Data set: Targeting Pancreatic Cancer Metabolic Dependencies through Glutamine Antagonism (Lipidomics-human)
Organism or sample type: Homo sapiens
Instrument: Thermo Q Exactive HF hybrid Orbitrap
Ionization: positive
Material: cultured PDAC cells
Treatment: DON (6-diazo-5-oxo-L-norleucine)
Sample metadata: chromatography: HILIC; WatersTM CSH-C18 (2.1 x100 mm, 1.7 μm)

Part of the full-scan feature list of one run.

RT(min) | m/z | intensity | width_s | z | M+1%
12.23 | 103.051 | 7.9e4 | 15 | - | -
12.23 | 77.757 | 2.9e4 | 11 | - | -
12.23 | 121.481 | 2.5e4 | 13 | - | -
12.25 | 415.017 | 9.3e4 | 28 | - | -
12.25 | 121.427 | 4.4e4 | 20 | - | -
12.25 | 615.153 | 4.0e4 | 11 | - | -
12.25 | 630.113 | 2.9e4 | 15 | - | -
12.27 | 98.985 | 1.9e5 | 6 | - | -
12.27 | 324.059 | 1.1e5 | 13 | - | -
12.27 | 336.139 | 4.9e4 | 16 | - | -
12.27 | 198.124 | 4.0e4 | 20 | - | -
12.27 | 274.092 | 3.3e4 | 13 | - | -
12.27 | 160.097 | 3.0e4 | 29 | - | -
12.27 | 126.067 | 2.9e4 | 43 | - | -
12.27 | 240.142 | 2.5e4 | 23 | - | -
12.27 | 130.086 | 2.4e4 | 26 | - | -
12.29 | 158.154 | 1.5e5 | 28 | - | -
12.29 | 108.056 | 1.3e5 | 47 | - | -
12.29 | 260.053 | 7.9e4 | 12 | - | -
12.29 | 166.098 | 4.1e4 | 65 | - | -
12.31 | 400.148 | 1.1e5 | 19 | - | -
12.31 | 276.119 | 6.0e4 | 22 | - | -
12.31 | 121.472 | 5.0e4 | 15 | - | -
12.31 | 103.087 | 3.2e4 | 95 | - | -
12.33 | 121.493 | 7.8e4 | 5 | - | -
12.33 | 250.093 | 6.8e4 | 22 | - | -
12.33 | 358.122 | 6.7e4 | 16 | - | -
12.33 | 130.134 | 3.9e4 | 14 | - | -
12.33 | 388.181 | 2.7e4 | 17 | - | -
12.33 | 194.118 | 2.5e4 | 27 | - | -
12.35 | 246.156 | 5.4e4 | 12 | - | -
12.35 | 166.087 | 3.5e4 | 27 | - | -
12.35 | 145.061 | 2.5e4 | 17 | - | -
12.38 | 293.084 | 3.7e4 | 17 | - | -
12.38 | 401.140 | 3.5e4 | 15 | - | -
12.40 | 98.985 | 1.3e5 | 16 | - | -
12.40 | 116.064 | 4.2e4 | 34 | - | -
12.40 | 203.275 | 2.7e4 | 17 | - | -
12.42 | 353.005 | 1.9e5 | 30 | - | -
12.42 | 365.105 | 1.3e5 | 27 | - | -
12.42 | 359.022 | 1.1e5 | 40 | 1 | 9
12.42 | 374.987 | 8.6e4 | 34 | - | -
12.42 | 191.066 | 4.6e4 | 15 | - | -
12.42 | 89.035 | 3.2e4 | 30 | - | -
12.42 | 205.082 | 3.1e4 | 28 | - | -
12.44 | 146.027 | 9.7e4 | 18 | - | -
12.44 | 497.147 | 4.9e4 | 13 | - | -
12.44 | 450.157 | 4.6e4 | 13 | - | -
12.44 | 761.783 | 3.2e4 | 38 | - | -
12.44 | 203.170 | 2.6e4 | 18 | - | -
12.46 | 184.029 | 1.6e5 | 16 | - | -
12.48 | 156.113 | 1.5e5 | 13 | - | -
12.48 | 184.119 | 1.4e5 | 13 | - | -
12.48 | 218.150 | 8.4e4 | 10 | - | -
12.48 | 165.127 | 5.7e4 | 15 | - | -
12.48 | 212.152 | 5.1e4 | 17 | - | -
12.48 | 121.495 | 4.7e4 | 8 | - | -
12.48 | 77.754 | 3.8e4 | 21 | - | -
12.48 | 277.139 | 3.5e4 | 12 | - | -
12.48 | 235.092 | 3.4e4 | 23 | - | -
12.48 | 244.166 | 2.9e4 | 26 | - | -
12.53 | 869.609 | 4.0e4 | 51 | - | -
12.55 | 77.731 | 3.4e4 | 9 | - | -
12.57 | 147.077 | 1.8e5 | 5 | - | -
12.57 | 129.066 | 7.0e4 | 5 | - | -
12.57 | 162.113 | 5.5e4 | 11 | - | -
12.64 | 203.171 | 2.9e4 | 20 | - | -
12.66 | 121.495 | 3.0e4 | 16 | - | -
12.66 | 352.055 | 2.8e4 | 54 | - | -
12.69 | 121.451 | 3.2e4 | 12 | - | -
12.71 | 869.465 | 2.6e4 | 29 | - | -
12.71 | 761.906 | 2.4e4 | 21 | - | -
12.73 | 869.895 | 1.2e5 | 48 | - | -
12.73 | 869.751 | 8.1e4 | 57 | - | -
12.73 | 116.119 | 2.6e4 | 15 | - | -
12.75 | 870.037 | 1.1e5 | 55 | - | -
12.75 | 156.042 | 6.9e4 | 10 | - | -
12.75 | 77.754 | 2.6e4 | 14 | - | -
12.75 | 165.050 | 2.4e4 | 21 | - | -
12.75 | 110.051 | 2.4e4 | 21 | - | -
12.78 | 870.466 | 7.5e4 | 40 | - | -
12.78 | 761.408 | 5.0e4 | 22 | - | -
12.78 | 568.184 | 4.0e4 | 30 | 1 | 25
12.80 | 88.076 | 1.5e5 | 35 | - | -
12.80 | 324.059 | 1.1e5 | 21 | 1 | 10
12.80 | 158.129 | 7.0e4 | 20 | - | -
12.80 | 870.896 | 2.5e4 | 24 | - | -
12.83 | 761.283 | 4.6e4 | 45 | - | -
12.83 | 761.159 | 2.8e4 | 28 | 2 | 118
12.83 | 77.754 | 2.6e4 | 14 | - | -
12.83 | 77.731 | 2.5e4 | 32 | - | -
12.87 | 870.753 | 4.6e4 | 35 | - | -
12.87 | 761.534 | 4.1e4 | 45 | - | -
12.87 | 203.277 | 2.6e4 | 13 | - | -
12.90 | 870.180 | 1.1e5 | 53 | - | -
12.90 | 870.323 | 9.9e4 | 48 | - | -
12.90 | 870.609 | 5.8e4 | 53 | - | -
12.90 | 730.237 | 4.1e4 | 18 | 1 | 35
12.90 | 121.450 | 3.1e4 | 38 | - | -
12.90 | 170.926 | 2.5e4 | 28 | - | -
12.92 | 162.929 | 8.4e4 | 39 | - | -
12.92 | 357.055 | 6.1e4 | 14 | - | -
12.92 | 761.909 | 2.5e4 | 17 | - | -
12.92 | 203.956 | 2.4e4 | 42 | - | -
12.95 | 293.084 | 2.6e4 | 16 | - | -
12.95 | 874.039 | 2.5e4 | 10 | - | -
12.97 | 166.980 | 1.7e5 | 612 | - | -
12.97 | 84.045 | 1.5e5 | 6 | - | -
12.97 | 258.110 | 9.5e4 | 6 | - | -
12.97 | 874.182 | 3.7e4 | 19 | - | -
12.97 | 212.044 | 3.4e4 | 7 | - | -
12.99 | 204.135 | 2.7e4 | 17 | - | -
13.04 | 212.986 | 4.6e4 | 38 | - | -
13.04 | 874.324 | 2.5e4 | 47 | - | -
13.06 | 137.984 | 9.6e4 | 43 | - | -
13.06 | 130.933 | 7.6e4 | 40 | - | -
13.06 | 202.922 | 5.2e4 | 33 | - | -
13.08 | 171.960 | 1.4e5 | 42 | - | -
13.08 | 874.610 | 2.6e4 | 30 | - | -
13.08 | 178.993 | 2.4e4 | 14 | - | -
13.11 | 96.958 | 1.2e5 | 50 | - | -
13.11 | 236.897 | 4.1e4 | 31 | - | -
13.13 | 128.954 | 1.7e5 | 40 | - | -
13.13 | 304.937 | 3.1e4 | 36 | - | -
13.13 | 136.950 | 3.1e4 | 38 | - | -
13.13 | 170.926 | 3.0e4 | 12 | - | -
13.20 | 121.494 | 2.9e4 | 24 | - | -
13.22 | 232.140 | 4.2e4 | 21 | - | -
13.22 | 212.150 | 3.9e4 | 10 | - | -
13.22 | 203.275 | 3.2e4 | 31 | - | -
13.22 | 126.034 | 2.5e4 | 60 | - | -
13.24 | 122.027 | 6.2e4 | 49 | - | -
13.27 | 205.082 | 5.7e4 | 15 | - | -
13.27 | 874.468 | 3.1e4 | 44 | - | -
13.27 | 121.493 | 2.9e4 | 18 | - | -
13.31 | 279.686 | 6.5e4 | 26 | 2 | 31
13.34 | 88.022 | 7.6e4 | 18 | - | -
13.34 | 212.040 | 4.7e4 | 44 | - | -
13.34 | 134.027 | 4.0e4 | 15 | - | -
13.34 | 203.002 | 3.8e4 | 18 | - | -
13.36 | 422.035 | 2.2e5 | 14 | 1 | 7
13.36 | 584.088 | 2.1e5 | 13 | 1 | 15
13.36 | 301.071 | 1.5e5 | 19 | - | -
13.36 | 245.057 | 1.3e5 | 18 | - | -
13.36 | 589.044 | 6.1e4 | 17 | - | -
13.36 | 244.067 | 3.9e4 | 16 | - | -
13.36 | 187.070 | 3.2e4 | 21 | - | -
13.36 | 284.988 | 2.6e4 | 19 | - | -
13.39 | 399.081 | 2.0e5 | 12 | 1 | 9
13.39 | 198.098 | 1.1e5 | 11 | - | -
13.39 | 156.112 | 3.3e4 | 23 | - | -
13.39 | 426.991 | 3.0e4 | 18 | - | -
13.39 | 290.075 | 2.8e4 | 10 | - | -
13.39 | 276.155 | 2.7e4 | 26 | - | -
13.39 | 219.027 | 2.5e4 | 16 | - | -
13.39 | 93.603 | 2.5e4 | 14 | - | -
13.39 | 221.046 | 2.4e4 | 11 | - | -
13.39 | 161.129 | 2.4e4 | 26 | - | -
13.41 | 146.165 | 1.6e5 | 120 | - | -
13.41 | 178.059 | 1.2e5 | 21 | - | -
13.41 | 383.116 | 1.0e5 | 15 | 1 | 11
13.41 | 204.221 | 3.3e4 | 93 | - | -
13.41 | 281.030 | 2.9e4 | 12 | - | -
13.43 | 84.082 | 1.1e5 | 124 | - | -
13.43 | 94.066 | 1.0e5 | 134 | - | -
13.43 | 193.095 | 6.4e4 | 18 | - | -
13.43 | 85.089 | 2.6e4 | 22 | - | -
13.45 | 202.999 | 3.4e4 | 15 | - | -
13.45 | 121.495 | 2.8e4 | 8 | - | -
13.48 | 421.063 | 3.9e4 | 18 | - | -
13.48 | 130.142 | 2.7e4 | 78 | - | -
13.50 | 259.010 | 1.3e5 | 22 | 1 | 5
13.50 | 287.064 | 7.0e4 | 41 | - | -
13.50 | 300.036 | 5.5e4 | 23 | - | -
13.50 | 280.992 | 4.1e4 | 26 | - | -
13.50 | 216.227 | 2.5e4 | 144 | - | -
13.54 | 101.108 | 7.4e4 | 25 | - | -
13.54 | 191.067 | 5.9e4 | 15 | - | -
13.66 | 143.011 | 2.9e4 | 67 | - | -
13.66 | 121.452 | 2.7e4 | 14 | - | -
13.66 | 77.754 | 2.5e4 | 27 | - | -
13.68 | 203.172 | 3.8e4 | 65 | - | -
13.70 | 212.039 | 3.5e4 | 13 | - | -
13.70 | 203.170 | 2.7e4 | 15 | - | -
13.73 | 427.095 | 4.3e4 | 22 | 1 | 17
13.73 | 348.070 | 2.9e4 | 17 | - | -
13.73 | 124.041 | 2.8e4 | 12 | - | -
13.73 | 431.101 | 2.4e4 | 24 | - | -
13.80 | 375.114 | 1.2e5 | 15 | 1 | 18
13.80 | 157.029 | 3.0e4 | 54 | - | -
13.84 | 84.045 | 6.8e4 | 17 | - | -
13.84 | 121.450 | 2.7e4 | 24 | - | -
13.87 | 350.155 | 1.0e5 | 12 | 1 | 12
13.87 | 130.050 | 8.3e4 | 17 | - | -
13.87 | 87.092 | 6.8e4 | 104 | - | -
13.87 | 327.080 | 6.5e4 | 12 | 1 | 14
13.87 | 144.928 | 2.6e4 | 57 | - | -
13.87 | 277.103 | 2.4e4 | 18 | - | -
13.89 | 121.495 | 2.6e4 | 21 | - | -
13.91 | 130.933 | 1.3e5 | 67 | - | -
